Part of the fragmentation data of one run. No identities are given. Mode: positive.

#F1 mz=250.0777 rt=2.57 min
[
(100.991,8)
(107.049,54)
(115.044,12)
(119.018,12)
(130.008,9)
(131.007,10)
(133.047,8)
(134.986,8)
(158.994,11)
(165.029,9)
(170.996,7)
(174.052,16)
(175.159,12)
(177.006,11)
(182.978,8)
(182.993,13)
(184.056,24)
(193.065,45)
(201.008,13)
(202.067,14)
(205.059,7)
(209.118,9)
(219.014,19)
(223.062,14)
(224.068,17)
(235.008,8)
(237.022,20)
(250.079,100)
]

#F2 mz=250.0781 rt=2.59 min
[
(86.119,19)
(87.043,17)
(107.050,12)
(115.038,16)
(123.078,16)
(163.186,3)
(167.201,13)
(170.994,17)
(173.010,6)
(176.940,15)
(184.058,20)
(187.125,16)
(193.065,42)
(194.045,28)
(201.004,37)
(203.040,18)
(205.090,15)
(209.029,15)
(226.921,15)
(227.935,20)
(228.063,25)
(232.050,13)
(233.112,13)
(237.028,14)
(241.072,15)
(245.941,6)
(250.079,100)
]

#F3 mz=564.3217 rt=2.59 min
[
(101.059,13)
(109.028,15)
(125.059,7)
(133.087,19)
(145.087,8)
(153.058,15)
(154.053,7)
(171.065,9)
(175.098,8)
(189.113,17)
(195.121,10)
(197.081,7)
(215.091,10)
(229.107,8)
(259.121,21)
(261.134,12)
(263.146,8)
(292.997,8)
(293.126,22)
(295.183,7)
(303.144,67)
(347.172,74)
(348.178,9)
(391.198,24)
(475.187,9)
(515.270,100)
(516.269,32)
(516.356,6)
]

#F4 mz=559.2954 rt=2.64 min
[
(111.040,22)
(133.089,37)
(151.096,23)
(153.055,23)
(195.125,19)
(241.113,29)
(254.107,19)
(259.119,57)
(260.125,20)
(287.130,17)
(303.142,100)
(305.167,36)
(315.140,47)
(317.153,33)
(328.113,22)
(347.170,55)
(361.193,21)
(391.196,95)
(392.193,17)
(397.144,19)
(430.032,17)
(454.878,26)
(507.496,23)
(513.165,22)
(521.022,17)
(526.527,17)
(529.280,18)
(541.264,20)
]

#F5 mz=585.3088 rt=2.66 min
[
(253.030,1)
(258.143,1)
(259.102,1)
(267.153,1)
(295.144,1)
(296.147,1)
(313.091,1)
(315.130,1)
(337.997,1)
(354.827,1)
(362.106,1)
(372.816,1)
(418.460,1)
(425.113,1)
(436.790,1)
(448.667,1)
(455.149,2)
(523.286,1)
(530.985,1)
(538.986,1)
(539.139,1)
(550.804,1)
(567.302,1)
(571.273,1)
(574.413,1)
(583.290,22)
(583.632,1)
(585.308,100)
]

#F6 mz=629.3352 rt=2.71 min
[
(82.039,1)
(150.044,1)
(158.072,1)
(160.060,1)
(223.074,1)
(233.081,1)
(242.105,1)
(249.112,1)
(266.107,1)
(267.134,1)
(289.161,1)
(315.150,1)
(337.152,19)
(337.654,9)
(338.156,1)
(367.124,1)
(371.872,1)
(436.911,1)
(505.347,1)
(522.692,1)
(554.061,1)
(563.212,1)
(570.124,1)
(585.239,1)
(607.184,1)
(626.303,1)
(627.302,2)
(629.334,100)
]

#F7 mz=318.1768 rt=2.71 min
[
(81.055,16)
(89.059,70)
(107.072,25)
(108.076,19)
(109.029,31)
(125.030,14)
(125.059,32)
(133.090,36)
(151.096,64)
(153.055,53)
(154.057,21)
(174.054,13)
(177.114,21)
(193.094,14)
(195.053,18)
(195.124,100)
(215.088,14)
(229.105,13)
(239.148,55)
(249.119,21)
(259.116,30)
(262.137,22)
(269.018,13)
(270.115,15)
(285.133,25)
(303.143,32)
(305.174,14)
(316.139,26)
]

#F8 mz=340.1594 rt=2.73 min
[
(81.034,4)
(98.975,3)
(101.058,3)
(133.084,4)
(158.998,5)
(161.035,3)
(167.070,5)
(177.012,6)
(185.039,4)
(193.043,3)
(209.984,3)
(213.095,3)
(230.065,4)
(239.076,5)
(241.104,3)
(249.113,7)
(269.014,6)
(295.102,4)
(313.034,3)
(314.142,3)
(320.103,13)
(329.101,7)
(330.107,4)
(337.153,3)
(337.653,6)
(338.156,24)
(338.658,5)
(340.161,100)
]

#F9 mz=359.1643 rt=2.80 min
[
(109.029,2)
(129.053,2)
(133.086,2)
(153.055,2)
(160.057,3)
(173.080,3)
(182.070,2)
(189.043,4)
(191.041,1)
(195.120,1)
(203.076,1)
(207.053,5)
(217.106,2)
(232.096,1)
(233.068,3)
(241.103,1)
(251.081,5)
(261.129,2)
(273.135,1)
(277.098,3)
(303.140,1)
(329.165,1)
(337.153,3)
(337.655,1)
(343.152,5)
(343.653,3)
(347.178,2)
(359.165,100)
]

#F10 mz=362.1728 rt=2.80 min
[
(90.063,3)
(109.026,1)
(133.086,2)
(136.048,2)
(149.044,1)
(173.077,3)
(175.061,2)
(179.064,2)
(185.081,2)
(217.102,3)
(219.082,4)
(228.126,1)
(233.084,1)
(234.178,1)
(242.111,1)
(263.102,2)
(277.099,2)
(286.142,2)
(335.681,2)
(336.689,2)
(337.156,1)
(343.651,2)
(347.153,2)
(359.664,11)
(360.166,14)
(360.245,2)
(360.670,3)
(362.173,100)
]

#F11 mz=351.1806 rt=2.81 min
[
(89.063,15)
(109.030,21)
(133.089,14)
(148.111,11)
(153.056,25)
(171.069,17)
(173.077,100)
(179.078,11)
(185.079,12)
(195.130,25)
(195.152,11)
(199.094,11)
(208.097,11)
(217.105,63)
(229.103,16)
(241.111,13)
(252.105,15)
(259.117,12)
(261.130,95)
(263.133,12)
(273.131,11)
(303.142,17)
(305.154,43)
(329.154,14)
(347.172,12)
(348.125,13)
(349.186,14)
(351.175,46)
]

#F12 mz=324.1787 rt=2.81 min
[
(99.044,38)
(105.073,31)
(109.031,100)
(119.067,33)
(133.085,70)
(143.069,28)
(149.060,29)
(151.100,52)
(152.067,41)
(153.052,83)
(167.108,26)
(171.064,22)
(185.113,41)
(190.114,39)
(195.113,19)
(197.079,22)
(209.084,22)
(229.118,33)
(239.147,34)
(257.155,34)
(281.097,27)
(282.837,18)
(282.954,20)
(283.169,24)
(293.089,35)
(303.044,7)
(316.063,18)
(322.152,60)
]

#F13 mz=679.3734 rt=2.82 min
[
(109.027,5)
(133.085,24)
(153.053,24)
(177.113,12)
(179.072,6)
(195.124,7)
(197.082,11)
(215.093,6)
(239.145,5)
(240.148,4)
(241.107,19)
(259.117,36)
(261.134,5)
(283.176,10)
(285.134,14)
(303.144,67)
(304.144,9)
(329.158,10)
(347.171,100)
(348.171,15)
(391.196,71)
(392.206,14)
(435.224,40)
(436.229,7)
(479.252,20)
(480.249,4)
(647.346,35)
(648.352,9)
]

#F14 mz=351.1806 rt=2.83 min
[
(89.060,27)
(109.029,44)
(131.057,15)
(133.088,14)
(137.056,16)
(151.097,35)
(153.055,29)
(164.057,14)
(173.081,100)
(181.051,18)
(197.083,17)
(217.106,77)
(218.107,20)
(219.085,19)
(235.881,18)
(242.114,18)
(261.132,85)
(274.137,14)
(291.156,15)
(303.145,35)
(305.157,55)
(313.152,15)
(325.117,16)
(327.147,15)
(330.144,14)
(347.162,15)
(349.192,58)
(351.177,36)
]

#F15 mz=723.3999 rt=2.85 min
[
(89.062,6)
(109.027,9)
(133.086,13)
(153.054,19)
(195.125,9)
(197.081,14)
(241.107,29)
(259.119,15)
(283.172,10)
(285.135,20)
(303.147,34)
(329.161,12)
(347.170,70)
(348.173,7)
(373.183,9)
(381.170,8)
(391.198,97)
(392.200,20)
(393.205,7)
(435.223,100)
(436.222,19)
(479.247,68)
(480.256,19)
(523.276,40)
(524.274,12)
(567.295,10)
(691.371,29)
(692.378,15)
]

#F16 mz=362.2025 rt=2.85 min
[
(89.060,77)
(99.040,12)
(107.071,36)
(109.028,42)
(133.086,58)
(134.090,12)
(151.097,100)
(153.056,59)
(175.056,13)
(175.098,17)
(177.113,38)
(179.071,12)
(195.123,84)
(196.124,12)
(197.081,28)
(215.090,14)
(239.151,56)
(240.152,16)
(241.104,43)
(259.123,13)
(273.128,12)
(283.175,34)
(303.141,21)
(329.164,16)
(347.169,41)
(359.673,14)
(360.171,53)
(360.665,12)
]

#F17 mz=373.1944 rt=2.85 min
[
(89.060,36)
(107.067,17)
(109.029,33)
(110.035,13)
(129.053,18)
(133.087,47)
(151.094,25)
(152.069,12)
(153.055,55)
(173.078,88)
(175.096,18)
(177.114,15)
(193.067,15)
(195.128,18)
(197.079,14)
(215.091,15)
(217.105,58)
(218.108,18)
(241.108,19)
(261.131,100)
(262.131,20)
(285.128,13)
(303.140,33)
(305.160,60)
(306.162,18)
(347.168,38)
(349.186,47)
(373.190,15)
]

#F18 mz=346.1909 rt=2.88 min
[
(89.061,36)
(133.085,50)
(141.054,36)
(151.104,26)
(155.072,27)
(156.076,25)
(157.065,26)
(159.079,28)
(175.102,29)
(181.051,44)
(182.046,100)
(185.166,25)
(186.969,24)
(187.076,41)
(189.110,26)
(195.127,30)
(201.117,28)
(211.061,34)
(211.127,31)
(212.083,22)
(217.089,44)
(235.028,27)
(241.155,26)
(256.179,25)
(257.184,26)
(305.090,66)
(306.092,62)
(344.169,35)
]

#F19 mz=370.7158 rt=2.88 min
[
(89.059,32)
(109.035,25)
(129.055,33)
(133.085,78)
(151.095,55)
(152.103,18)
(153.059,55)
(173.081,62)
(177.109,38)
(195.127,55)
(197.082,34)
(217.104,88)
(229.113,28)
(239.151,45)
(241.101,23)
(261.130,100)
(280.038,20)
(280.161,20)
(283.174,24)
(285.130,41)
(305.151,44)
(329.154,34)
(343.147,20)
(347.175,55)
(349.188,46)
(351.074,27)
(351.236,20)
(356.115,19)
]

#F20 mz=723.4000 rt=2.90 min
[
(109.031,13)
(133.086,10)
(153.054,32)
(177.113,6)
(197.085,8)
(198.085,9)
(215.088,8)
(239.149,13)
(241.108,23)
(242.114,6)
(259.116,14)
(283.173,11)
(285.133,22)
(303.143,39)
(304.151,8)
(329.163,17)
(347.172,71)
(348.173,19)
(391.196,100)
(391.248,6)
(392.199,25)
(435.226,67)
(436.225,12)
(479.245,37)
(480.253,6)
(523.273,13)
(691.374,30)
(692.377,10)
]

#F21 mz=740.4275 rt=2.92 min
[
(109.027,7)
(131.068,6)
(133.086,16)
(153.055,9)
(177.115,5)
(197.082,8)
(239.147,5)
(241.110,15)
(283.176,11)
(285.130,15)
(303.151,9)
(329.159,13)
(347.174,20)
(348.172,6)
(391.197,37)
(392.194,8)
(435.222,61)
(436.225,24)
(479.245,56)
(480.252,17)
(503.787,5)
(523.278,32)
(524.277,9)
(567.302,6)
(691.374,41)
(692.384,14)
(723.396,5)
(740.426,100)
]

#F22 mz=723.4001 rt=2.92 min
[
(109.030,17)
(133.087,13)
(177.112,8)
(195.120,7)
(197.082,7)
(215.101,6)
(241.107,43)
(259.115,8)
(283.174,7)
(285.130,28)
(286.141,7)
(303.145,29)
(329.164,18)
(330.160,6)
(347.172,22)
(373.180,6)
(391.196,77)
(392.198,21)
(400.157,7)
(435.218,77)
(436.228,22)
(479.250,100)
(480.250,24)
(523.276,53)
(524.282,13)
(567.312,9)
(691.373,34)
(692.369,8)
]

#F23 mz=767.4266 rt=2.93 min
[
(89.058,17)
(133.084,10)
(153.056,19)
(177.109,11)
(197.078,13)
(241.107,71)
(259.118,14)
(283.179,17)
(285.131,42)
(286.134,13)
(303.140,14)
(329.158,29)
(347.170,42)
(373.188,14)
(381.174,12)
(391.197,80)
(392.213,9)
(435.224,100)
(436.234,12)
(479.252,98)
(480.254,22)
(523.274,91)
(524.282,15)
(567.301,54)
(568.310,24)
(611.322,13)
(735.414,34)
(737.408,15)
]

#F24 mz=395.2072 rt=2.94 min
[
(89.060,25)
(109.029,49)
(125.067,15)
(129.048,16)
(133.085,51)
(151.096,45)
(153.057,46)
(173.079,80)
(177.092,19)
(193.065,17)
(193.095,14)
(195.122,21)
(197.080,15)
(217.105,81)
(218.108,21)
(241.112,14)
(261.130,98)
(283.178,14)
(285.134,34)
(286.140,16)
(303.141,19)
(305.157,100)
(311.083,17)
(347.049,15)
(347.171,47)
(349.183,60)
(385.183,18)
(391.197,20)
]

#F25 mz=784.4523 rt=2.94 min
[
(89.060,8)
(109.029,10)
(133.084,5)
(153.055,8)
(215.088,5)
(241.106,7)
(259.120,10)
(285.139,7)
(303.141,13)
(329.154,6)
(347.169,15)
(373.189,9)
(391.197,31)
(392.196,6)
(414.832,5)
(435.216,18)
(436.237,6)
(479.247,31)
(523.274,32)
(524.273,5)
(567.298,27)
(568.296,6)
(611.330,7)
(735.408,41)
(736.403,9)
(737.418,5)
(767.445,6)
(784.454,100)
]

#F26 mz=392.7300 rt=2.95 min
[
(87.043,29)
(109.028,21)
(133.085,51)
(151.094,19)
(153.057,18)
(171.071,16)
(173.081,27)
(177.091,23)
(193.084,17)
(195.124,17)
(197.079,23)
(215.090,18)
(217.103,45)
(229.103,16)
(239.148,41)
(241.104,15)
(259.117,31)
(261.130,100)
(262.140,16)
(283.178,26)
(284.154,24)
(295.149,14)
(304.150,14)
(327.202,28)
(347.170,37)
(349.179,21)
(371.214,17)
(391.198,33)
]

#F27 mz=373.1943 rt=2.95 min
[
(111.044,54)
(124.092,56)
(133.086,91)
(134.087,49)
(137.050,66)
(153.056,100)
(160.993,50)
(164.072,65)
(193.140,55)
(202.107,49)
(218.098,43)
(241.061,59)
(261.127,87)
(273.133,68)
(285.129,57)
(289.121,47)
(290.223,50)
(305.150,45)
(312.215,77)
(316.135,64)
(320.888,49)
(334.410,53)
(335.163,44)
(335.679,62)
(349.189,45)
(363.078,50)
(371.202,49)
(371.227,44)
]

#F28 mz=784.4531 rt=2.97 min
[
(109.028,11)
(133.086,9)
(153.056,15)
(185.078,5)
(241.109,19)
(259.121,6)
(285.133,15)
(303.143,11)
(329.161,10)
(347.171,29)
(348.181,6)
(373.186,8)
(391.196,37)
(392.202,8)
(403.179,5)
(435.219,30)
(436.229,9)
(479.252,32)
(480.253,7)
(523.277,15)
(524.279,6)
(525.258,4)
(527.954,4)
(567.303,6)
(568.320,4)
(735.406,15)
(736.401,17)
(784.455,100)
]

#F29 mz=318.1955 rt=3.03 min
[
(89.060,100)
(90.062,7)
(102.065,8)
(124.083,18)
(133.086,56)
(134.089,9)
(155.100,6)
(158.993,6)
(167.070,9)
(177.113,45)
(178.110,8)
(189.090,6)
(199.125,15)
(205.916,6)
(209.052,6)
(216.069,9)
(221.137,12)
(231.078,16)
(237.115,7)
(240.082,35)
(241.093,9)
(249.085,11)
(251.992,7)
(267.086,7)
(283.175,26)
(288.092,9)
(297.098,22)
(315.104,15)
]

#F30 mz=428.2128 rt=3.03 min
[
(109.027,6)
(133.087,15)
(151.097,5)
(153.053,6)
(173.078,3)
(177.109,7)
(179.071,6)
(195.121,15)
(197.078,5)
(217.101,7)
(239.149,11)
(261.129,8)
(262.134,5)
(273.135,3)
(283.173,10)
(284.177,3)
(285.131,3)
(303.145,5)
(305.155,6)
(327.202,11)
(328.184,4)
(347.170,9)
(349.180,6)
(391.193,9)
(425.709,16)
(426.206,3)
(426.698,3)
(428.212,100)
]

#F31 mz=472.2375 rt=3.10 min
[
(97.038,3)
(153.053,5)
(173.073,5)
(177.118,4)
(183.080,2)
(189.060,3)
(197.085,2)
(207.058,3)
(217.106,7)
(242.108,2)
(261.128,16)
(283.185,5)
(285.131,4)
(303.141,3)
(305.158,8)
(306.163,4)
(340.236,2)
(349.185,9)
(373.189,3)
(383.219,3)
(393.207,9)
(437.233,4)
(438.234,3)
(469.230,22)
(469.731,16)
(470.234,8)
(470.272,3)
(472.240,100)
]

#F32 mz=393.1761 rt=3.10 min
[
(133.085,6)
(139.051,10)
(152.096,5)
(167.069,5)
(171.106,7)
(189.045,6)
(194.115,7)
(233.069,17)
(246.090,9)
(251.078,15)
(262.128,7)
(277.097,13)
(321.144,5)
(329.150,5)
(348.159,14)
(354.878,10)
(355.123,6)
(359.185,12)
(359.685,9)
(360.187,17)
(362.192,10)
(362.689,6)
(370.174,100)
(370.675,30)
(371.178,38)
(371.698,7)
(379.654,9)
(391.234,10)
]

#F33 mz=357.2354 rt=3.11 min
[
(89.060,100)
(95.059,14)
(133.086,59)
(144.078,21)
(166.086,16)
(167.073,12)
(183.092,16)
(196.090,18)
(199.093,29)
(206.206,15)
(210.133,16)
(227.103,18)
(232.130,14)
(234.071,17)
(239.030,13)
(240.113,26)
(243.159,22)
(246.983,19)
(251.109,13)
(256.955,13)
(267.190,12)
(302.893,15)
(307.166,14)
(331.181,17)
(337.163,16)
(339.069,12)
(339.219,12)
(351.209,31)
]

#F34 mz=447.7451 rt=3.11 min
[
(89.060,16)
(109.030,22)
(129.053,11)
(131.073,9)
(133.088,41)
(153.053,26)
(173.081,9)
(177.111,13)
(182.074,12)
(195.122,26)
(212.037,8)
(217.106,37)
(239.152,14)
(241.109,10)
(261.128,28)
(283.177,16)
(285.137,14)
(305.157,35)
(321.126,9)
(327.199,11)
(349.178,36)
(391.199,28)
(393.204,16)
(431.201,8)
(435.222,35)
(437.237,15)
(445.184,100)
(446.191,17)
]

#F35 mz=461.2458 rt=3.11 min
[
(97.029,14)
(125.060,31)
(133.088,30)
(153.055,16)
(153.072,14)
(195.119,29)
(215.089,13)
(217.108,37)
(239.151,26)
(241.108,35)
(261.124,20)
(263.137,12)
(285.127,16)
(305.157,52)
(327.200,17)
(330.207,14)
(342.826,15)
(349.182,100)
(377.187,15)
(393.208,39)
(394.208,12)
(403.038,19)
(412.214,12)
(435.223,42)
(445.234,16)
(445.288,12)
(457.208,18)
(458.236,12)
]

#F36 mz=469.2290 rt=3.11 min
[
(89.062,6)
(109.033,7)
(133.085,12)
(153.057,9)
(173.077,13)
(177.111,6)
(189.045,6)
(195.118,6)
(197.083,9)
(217.102,21)
(239.149,15)
(261.130,28)
(303.145,10)
(305.156,20)
(325.149,5)
(329.157,6)
(347.173,10)
(349.181,16)
(391.196,5)
(393.209,12)
(409.926,5)
(413.182,5)
(435.221,16)
(445.738,5)
(450.281,5)
(453.208,9)
(457.199,5)
(469.230,100)
]

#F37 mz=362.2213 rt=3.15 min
[
(80.055,3)
(87.044,4)
(89.060,82)
(90.063,7)
(102.068,5)
(107.071,4)
(117.090,2)
(124.080,5)
(131.070,7)
(133.086,100)
(134.088,7)
(135.103,2)
(155.099,10)
(164.105,7)
(168.108,2)
(177.112,65)
(178.114,3)
(179.118,2)
(195.121,3)
(199.124,11)
(221.138,15)
(222.140,2)
(239.149,4)
(243.153,3)
(265.167,6)
(283.175,11)
(327.203,4)
(362.223,3)
]

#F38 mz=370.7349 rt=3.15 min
[
(89.060,90)
(107.070,5)
(113.058,2)
(124.080,4)
(133.087,100)
(134.089,7)
(144.076,6)
(155.098,6)
(164.107,4)
(166.090,11)
(175.096,6)
(177.112,64)
(188.104,12)
(195.120,5)
(199.126,7)
(210.115,9)
(221.139,32)
(232.133,4)
(239.148,5)
(243.155,10)
(265.162,5)
(283.174,12)
(309.191,5)
(310.196,3)
(327.202,9)
(353.224,4)
(362.219,18)
(362.720,5)
]

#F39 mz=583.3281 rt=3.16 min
[
(184.077,7)
(188.080,6)
(189.103,7)
(190.114,7)
(210.143,9)
(221.080,8)
(227.128,8)
(237.140,8)
(241.109,8)
(249.066,9)
(261.076,8)
(269.102,7)
(309.823,7)
(330.892,9)
(381.192,10)
(389.862,9)
(398.860,7)
(403.991,7)
(430.825,11)
(460.531,9)
(467.951,8)
(473.234,9)
(510.213,8)
(556.025,9)
(562.778,7)
(565.829,8)
(567.157,7)
(583.330,100)
]

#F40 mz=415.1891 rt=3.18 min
[
(89.062,11)
(133.086,31)
(182.055,9)
(189.043,14)
(189.069,10)
(201.049,15)
(207.056,14)
(218.100,11)
(225.067,18)
(233.067,20)
(240.115,11)
(251.080,27)
(264.064,11)
(277.091,14)
(277.113,10)
(279.095,10)
(290.878,10)
(301.371,10)
(306.893,11)
(322.131,12)
(348.160,35)
(351.861,15)
(381.694,11)
(382.202,18)
(391.848,9)
(392.191,100)
(392.689,46)
(393.196,21)
]

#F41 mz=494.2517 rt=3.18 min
[
(89.061,6)
(127.077,3)
(133.085,11)
(153.054,8)
(173.074,4)
(177.111,4)
(217.103,8)
(261.131,8)
(277.091,4)
(283.171,3)
(284.172,4)
(285.129,4)
(305.160,11)
(327.212,3)
(349.183,10)
(372.205,4)
(391.209,4)
(393.210,5)
(416.868,3)
(431.187,3)
(435.226,7)
(437.239,4)
(479.249,3)
(491.245,16)
(491.753,6)
(492.254,9)
(492.296,5)
(494.251,100)
]

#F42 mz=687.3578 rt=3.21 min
[
(135.100,9)
(181.051,9)
(189.091,8)
(205.108,9)
(239.154,9)
(241.110,19)
(247.055,7)
(286.132,7)
(345.687,8)
(347.163,11)
(369.371,7)
(373.173,7)
(383.190,9)
(391.197,8)
(396.134,7)
(407.489,8)
(423.711,7)
(479.807,7)
(495.911,9)
(541.173,7)
(541.265,8)
(568.698,10)
(641.096,12)
(655.226,7)
(684.197,12)
(685.204,9)
(685.334,11)
(687.360,100)
]

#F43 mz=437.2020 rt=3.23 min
[
(174.069,4)
(181.039,6)
(189.042,8)
(196.082,6)
(207.052,5)
(233.070,17)
(234.075,4)
(251.080,37)
(255.069,4)
(259.085,6)
(262.127,6)
(263.945,5)
(277.098,28)
(321.120,6)
(326.651,4)
(348.655,4)
(365.143,8)
(372.176,4)
(392.186,15)
(403.209,36)
(403.259,7)
(403.715,21)
(404.218,9)
(404.734,5)
(414.197,100)
(414.700,27)
(415.198,12)
(420.110,4)
]

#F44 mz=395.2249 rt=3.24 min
[
(89.061,100)
(102.067,27)
(109.099,30)
(131.069,22)
(133.087,72)
(134.089,22)
(166.092,23)
(167.106,18)
(177.114,44)
(188.109,46)
(195.124,17)
(200.094,25)
(214.257,19)
(221.123,22)
(221.142,18)
(222.140,21)
(233.064,22)
(239.147,42)
(247.013,18)
(263.157,21)
(283.169,27)
(309.868,23)
(332.217,31)
(332.871,27)
(333.244,17)
(337.194,23)
(351.093,33)
(378.939,23)
]

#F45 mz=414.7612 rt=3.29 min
[
(87.038,10)
(89.060,83)
(107.071,11)
(111.075,7)
(133.086,100)
(134.089,12)
(166.097,11)
(175.140,6)
(177.112,100)
(178.111,12)
(188.107,16)
(197.107,6)
(206.111,7)
(210.124,7)
(221.137,7)
(227.045,8)
(232.131,7)
(243.155,16)
(283.177,9)
(287.180,7)
(309.190,9)
(310.222,8)
(327.193,7)
(332.854,9)
(353.218,12)
(397.251,6)
(406.255,9)
(406.749,9)
]

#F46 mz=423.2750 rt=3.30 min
[
(89.059,100)
(125.059,13)
(133.084,39)
(139.053,15)
(175.130,12)
(177.117,36)
(181.052,16)
(191.058,14)
(221.165,17)
(229.080,12)
(233.069,21)
(240.115,23)
(240.193,13)
(265.105,18)
(284.312,20)
(295.192,14)
(303.109,16)
(323.046,12)
(350.402,12)
(357.863,21)
(369.181,14)
(382.959,14)
(406.016,16)
(415.279,19)
(416.205,12)
(417.241,65)
(421.146,18)
(423.277,13)
]

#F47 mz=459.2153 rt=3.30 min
[
(89.061,100)
(109.028,21)
(111.048,22)
(129.052,20)
(133.085,85)
(142.058,21)
(175.052,24)
(175.094,33)
(177.111,61)
(183.062,19)
(193.062,31)
(221.139,39)
(254.877,22)
(327.763,23)
(332.656,21)
(363.980,25)
(370.839,22)
(428.777,22)
(436.721,32)
(440.241,52)
(447.753,27)
(449.113,21)
(449.254,27)
(449.820,20)
(451.240,23)
(456.222,21)
(457.148,22)
(457.195,21)
]

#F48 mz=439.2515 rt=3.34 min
[
(87.066,8)
(89.083,80)
(90.087,4)
(107.098,5)
(124.115,5)
(133.121,100)
(134.123,5)
(144.114,10)
(166.133,13)
(177.160,52)
(178.163,5)
(188.153,18)
(195.170,4)
(199.178,5)
(210.172,13)
(217.162,4)
(221.196,13)
(232.190,12)
(239.210,6)
(254.211,11)
(254.715,5)
(265.238,7)
(283.255,13)
(327.288,16)
(328.296,5)
(353.311,5)
(397.348,4)
(437.359,6)
]

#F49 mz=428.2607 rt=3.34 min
[
(89.084,57)
(90.091,8)
(91.097,5)
(107.099,9)
(115.109,3)
(116.109,3)
(131.105,8)
(133.120,100)
(134.123,11)
(135.121,4)
(146.134,5)
(164.143,5)
(168.159,4)
(175.142,5)
(177.160,57)
(178.164,15)
(199.176,6)
(219.182,4)
(221.195,19)
(239.215,13)
(243.721,7)
(265.238,5)
(266.236,5)
(283.247,8)
(284.254,4)
(327.292,8)
(387.212,4)
(397.352,7)
]

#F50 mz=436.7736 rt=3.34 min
[
(89.083,75)
(117.123,15)
(133.120,100)
(134.126,5)
(164.149,7)
(166.138,12)
(175.142,5)
(177.158,88)
(180.182,5)
(199.177,15)
(210.170,14)
(219.187,9)
(221.195,33)
(232.188,6)
(239.211,10)
(243.215,14)
(265.235,6)
(283.242,18)
(287.226,6)
(287.256,6)
(327.285,11)
(331.260,6)
(353.315,7)
(362.317,6)
(375.289,11)
(428.365,13)
(428.881,6)
(435.257,5)
]

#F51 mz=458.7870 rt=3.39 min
[
(80.055,6)
(89.059,73)
(107.068,6)
(131.071,11)
(133.086,100)
(134.089,12)
(144.089,10)
(164.104,10)
(166.088,24)
(177.112,61)
(188.104,9)
(199.123,5)
(207.055,6)
(210.113,13)
(221.138,33)
(239.151,7)
(243.020,6)
(254.145,7)
(265.176,9)
(266.165,8)
(283.177,12)
(290.679,6)
(309.193,11)
(327.204,9)
(349.178,12)
(353.225,6)
(441.159,6)
(450.273,14)
]

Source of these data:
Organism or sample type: Homo sapiens
Acquired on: maXis
Sample: extract: ethanol-water 1:1; material: facial skin swab; method: C18 reverse phase, ESI positive, maXis; clinical group: healthy
Study: Shiseido skin samples
Tags: skin, beauty products
Repository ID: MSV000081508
